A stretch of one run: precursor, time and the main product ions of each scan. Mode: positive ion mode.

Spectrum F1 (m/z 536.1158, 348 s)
{213.0410, 0.03}
{312.0627, 0.17}
{315.0491, 0.10}
{330.0737, 0.08}
{345.0963, 1.00}
{346.0989, 0.21}
{347.0989, 0.04}
{372.0150, 0.04}
{383.0436, 0.06}
{400.0098, 0.06}
{401.0235, 0.04}
{401.0569, 0.12}
{404.0428, 0.03}
{419.0666, 0.30}
{420.0675, 0.05}
{422.0514, 0.02}
{437.0766, 0.23}
{438.0771, 0.04}

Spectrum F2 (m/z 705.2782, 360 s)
{165.0900, 0.03}
{435.1015, 0.02}
{493.1159, 0.03}
{615.2533, 0.06}
{631.2356, 0.02}
{646.2617, 0.03}
{647.2520, 0.03}
{674.2521, 0.03}
{691.2598, 0.03}
{705.2762, 1.00}

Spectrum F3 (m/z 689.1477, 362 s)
{105.0334, 0.22}
{106.0362, 0.02}
{191.0307, 0.08}
{231.0646, 0.02}
{253.0463, 0.06}
{277.0305, 0.15}
{278.0339, 0.02}
{313.0682, 0.36}
{314.0710, 0.05}
{375.0846, 0.12}
{376.0918, 0.02}
{435.1044, 0.25}
{436.1064, 0.07}
{453.1180, 0.03}
{495.1262, 0.27}
{496.1292, 0.07}
{567.1096, 0.05}
{689.1472, 1.00}

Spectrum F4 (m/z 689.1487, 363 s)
{105.0338, 0.25}
{106.0365, 0.04}
{109.0288, 0.04}
{149.0970, 0.04}
{191.0310, 0.08}
{253.0464, 0.07}
{277.0331, 0.21}
{313.0690, 0.41}
{314.0700, 0.09}
{375.0843, 0.15}
{435.1053, 0.28}
{436.1101, 0.07}
{453.1123, 0.06}
{495.1253, 0.33}
{496.1294, 0.06}
{497.1360, 0.04}
{567.1035, 0.05}
{689.1481, 1.00}

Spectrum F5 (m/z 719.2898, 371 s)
{513.1722, 0.03}
{542.2161, 0.02}
{614.2302, 0.03}
{615.2361, 0.04}
{647.2236, 0.02}
{660.2827, 0.02}
{673.2579, 0.07}
{674.2623, 0.09}
{675.2592, 0.06}
{690.2430, 0.03}
{692.2413, 0.03}
{701.2795, 0.06}
{702.2961, 0.04}
{703.2856, 0.03}
{719.2939, 1.00}

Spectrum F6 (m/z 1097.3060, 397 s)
{247.0214, 0.11}
{359.1116, 0.02}
{381.0938, 1.00}
{382.0977, 0.20}
{383.1032, 0.02}

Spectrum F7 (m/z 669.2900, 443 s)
{540.0013, 0.05}
{573.2493, 0.03}
{575.2643, 0.08}
{577.2552, 0.03}
{578.2462, 0.06}
{591.2656, 0.06}
{619.2454, 0.06}
{619.2784, 0.05}
{620.2574, 0.07}
{621.8902, 0.04}
{622.0297, 1.00}
{623.0305, 0.16}
{633.2697, 0.10}
{634.2775, 0.07}
{651.2785, 0.43}
{652.2807, 0.17}
{653.2809, 0.05}
{669.2918, 0.04}

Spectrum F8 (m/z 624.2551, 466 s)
{393.9694, 0.02}
{413.9771, 0.01}
{415.9720, 0.02}
{455.9874, 0.02}
{475.9936, 0.02}
{477.9890, 0.05}
{540.0056, 0.11}
{541.0073, 0.01}
{545.2184, 0.02}
{558.0179, 0.03}
{605.2380, 0.02}
{622.0284, 1.00}
{624.2527, 0.02}

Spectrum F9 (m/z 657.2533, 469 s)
{495.1669, 0.05}
{497.1839, 0.04}
{569.2354, 0.37}
{570.2441, 0.15}
{597.2344, 1.00}
{598.2407, 0.51}
{599.2352, 0.26}
{600.2401, 0.09}
{629.2509, 0.07}
{630.2552, 0.05}
{654.3047, 0.06}
{655.3098, 0.04}
{657.2567, 0.28}

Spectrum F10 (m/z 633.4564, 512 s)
{575.2651, 0.09}
{633.4595, 1.00}

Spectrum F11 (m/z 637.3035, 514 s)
{577.2808, 0.29}
{578.2816, 0.11}
{634.4604, 0.14}
{635.2861, 0.05}
{635.4478, 0.05}
{637.3013, 1.00}

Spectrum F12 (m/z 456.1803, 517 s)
{123.0792, 0.70}
{156.0133, 0.25}
{186.0322, 0.25}
{204.0452, 0.49}
{278.0821, 0.78}
{279.0888, 1.00}
{280.0822, 0.33}
{289.0813, 0.32}
{442.1671, 0.22}
{456.1811, 0.63}

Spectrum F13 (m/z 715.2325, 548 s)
{631.2592, 0.07}
{655.3094, 0.13}
{657.2689, 1.00}
{658.2762, 0.38}
{659.2746, 0.12}
{679.2417, 0.03}
{683.3110, 0.07}
{713.1873, 0.03}

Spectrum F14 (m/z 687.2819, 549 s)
{523.1707, 0.04}
{541.1879, 0.05}
{556.2026, 0.08}
{557.2111, 0.03}
{613.2433, 0.02}
{631.1827, 0.02}
{655.2465, 0.04}
{656.2650, 0.15}
{657.2682, 0.08}
{658.2711, 0.02}
{687.2795, 1.00}

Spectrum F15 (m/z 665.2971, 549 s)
{487.2113, 0.06}
{488.2074, 0.04}
{500.1857, 0.04}
{545.2161, 0.05}
{573.2496, 1.00}
{574.2513, 0.45}
{575.2656, 0.32}
{576.2707, 0.15}
{601.2456, 0.21}
{602.2447, 0.15}
{603.2530, 0.11}
{622.0234, 0.25}
{623.0310, 0.04}
{633.2697, 0.81}
{634.2750, 0.37}
{635.2809, 0.29}
{636.2893, 0.07}
{665.2996, 0.12}

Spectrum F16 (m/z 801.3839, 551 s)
{476.2173, 0.02}
{535.2351, 0.13}
{536.2377, 0.06}
{576.2743, 0.05}
{577.2683, 0.02}
{604.2672, 0.03}
{636.2943, 1.00}
{637.2980, 0.43}
{638.2980, 0.12}
{657.5800, 0.03}
{658.5905, 0.02}
{745.4760, 0.02}

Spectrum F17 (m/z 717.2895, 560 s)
{575.5012, 0.11}
{576.5056, 0.06}
{589.5229, 0.07}
{601.2559, 0.05}
{612.2432, 0.09}
{613.2266, 0.06}
{628.2336, 0.07}
{629.2755, 0.19}
{630.2832, 0.30}
{631.2797, 0.13}
{657.2631, 0.06}
{658.2726, 0.06}
{685.2726, 0.07}
{717.2897, 1.00}

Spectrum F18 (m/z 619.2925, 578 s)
{331.9538, 0.08}
{333.9477, 0.04}
{351.9571, 0.07}
{393.9703, 0.14}
{395.9673, 0.04}
{413.9766, 0.13}
{415.9706, 0.14}
{455.9879, 0.19}
{457.9828, 0.06}
{475.9932, 0.16}
{477.9898, 0.37}
{539.9298, 0.04}
{540.0044, 1.00}
{541.0084, 0.08}
{558.0174, 0.35}
{561.2864, 0.19}
{562.2891, 0.07}
{619.2915, 0.37}

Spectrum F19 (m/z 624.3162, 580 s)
{460.2253, 0.01}
{461.2325, 0.02}
{533.2556, 0.01}
{561.2867, 0.19}
{562.2892, 0.09}
{563.2924, 0.02}
{593.2770, 0.03}
{594.2812, 0.01}
{621.3079, 1.00}
{622.0284, 0.09}
{622.3109, 0.51}
{624.3163, 0.01}

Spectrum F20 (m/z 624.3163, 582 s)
{460.2251, 0.02}
{461.2319, 0.02}
{533.2564, 0.02}
{561.2864, 0.23}
{562.2896, 0.10}
{563.2920, 0.02}
{593.2773, 0.03}
{594.2808, 0.01}
{621.3076, 1.00}
{622.0287, 0.10}
{622.3108, 0.52}
{624.3164, 0.02}

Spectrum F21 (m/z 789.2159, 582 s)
{184.0719, 0.18}
{185.0778, 0.02}
{561.2856, 0.04}
{621.2131, 0.03}
{621.3079, 1.00}
{622.3123, 0.44}
{623.3109, 0.09}
{624.3127, 0.02}
{786.5792, 0.03}

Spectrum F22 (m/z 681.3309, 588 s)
{493.2611, 0.11}
{521.2939, 0.09}
{565.2823, 0.11}
{575.2639, 0.06}
{576.2667, 0.05}
{579.2917, 0.05}
{580.3093, 0.04}
{592.2686, 0.05}
{593.3133, 0.13}
{594.3199, 1.00}
{595.3246, 0.36}
{596.3309, 0.06}
{607.2924, 0.04}
{621.3023, 0.05}
{622.3113, 0.06}
{635.2872, 0.19}
{636.2751, 0.09}
{681.3271, 0.77}

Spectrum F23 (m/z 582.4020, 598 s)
{80.9533, 0.03}
{582.4031, 1.00}

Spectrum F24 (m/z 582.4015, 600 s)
{581.3870, 0.04}
{582.4050, 1.00}

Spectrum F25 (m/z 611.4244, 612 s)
{610.3954, 0.03}
{610.9191, 0.04}
{611.4210, 1.00}
{611.9238, 0.65}

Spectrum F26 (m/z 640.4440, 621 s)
{203.0547, 0.04}
{640.4449, 1.00}

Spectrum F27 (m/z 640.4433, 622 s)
{203.0479, 0.02}
{640.4457, 1.00}

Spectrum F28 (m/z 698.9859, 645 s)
{95.0856, 0.04}
{203.0518, 0.05}
{239.2366, 0.04}
{313.2718, 0.06}
{573.4907, 0.16}
{574.4858, 0.12}
{575.5035, 0.30}
{576.4976, 0.06}
{697.4816, 0.05}
{698.9879, 1.00}

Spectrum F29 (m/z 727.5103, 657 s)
{148.9967, 0.13}
{576.5018, 0.04}
{598.4940, 0.07}
{599.4944, 0.10}
{600.5053, 0.04}
{724.4886, 0.07}
{725.4973, 0.07}
{727.5068, 1.00}

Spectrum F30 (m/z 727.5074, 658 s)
{148.9965, 0.10}
{598.4910, 0.06}
{599.5057, 0.06}
{601.5299, 0.03}
{685.4362, 0.02}
{724.5069, 0.06}
{725.4997, 0.05}
{727.5060, 1.00}

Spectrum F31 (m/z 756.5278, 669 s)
{755.5142, 0.04}
{756.5292, 1.00}

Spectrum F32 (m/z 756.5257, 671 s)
{756.5294, 1.00}

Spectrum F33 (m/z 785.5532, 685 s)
{187.0360, 0.06}
{785.5514, 1.00}

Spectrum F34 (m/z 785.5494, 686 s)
{187.0333, 0.09}
{785.5531, 1.00}

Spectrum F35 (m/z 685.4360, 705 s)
{683.4274, 0.02}
{685.4385, 1.00}

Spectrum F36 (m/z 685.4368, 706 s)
{685.2471, 0.01}
{685.4358, 1.00}
{685.5464, 0.01}

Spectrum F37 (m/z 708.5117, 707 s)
{439.1979, 0.09}
{440.2027, 0.04}
{495.2645, 0.58}
{496.2685, 0.19}
{497.2782, 0.04}
{551.3297, 0.91}
{552.3322, 0.28}
{553.3337, 0.05}
{607.3918, 1.00}
{608.3939, 0.40}
{609.3983, 0.09}
{663.4526, 0.84}
{664.3777, 0.03}
{664.4562, 0.35}
{665.4568, 0.11}
{686.4509, 0.02}

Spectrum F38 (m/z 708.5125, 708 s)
{383.1382, 0.04}
{439.2022, 0.18}
{495.2667, 0.67}
{496.2722, 0.25}
{497.2631, 0.05}
{551.3304, 0.90}
{552.3334, 0.42}
{553.3325, 0.04}
{607.3926, 1.00}
{608.3953, 0.38}
{609.3999, 0.09}
{663.4526, 0.88}
{664.4586, 0.35}
{665.4606, 0.13}
{705.4730, 0.04}
{708.5117, 0.06}

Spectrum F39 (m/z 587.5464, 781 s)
{587.4239, 0.05}
{587.5468, 1.00}

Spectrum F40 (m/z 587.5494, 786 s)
{216.9195, 0.01}
{587.5487, 1.00}

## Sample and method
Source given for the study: food metagenome
Mass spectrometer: maXis
Study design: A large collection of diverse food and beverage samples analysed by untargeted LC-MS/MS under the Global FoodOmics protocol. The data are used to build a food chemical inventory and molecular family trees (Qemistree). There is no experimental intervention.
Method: dilution 1x
Material: Garden mint (chocolate)
Title: GFOP - subsets - Qemistree
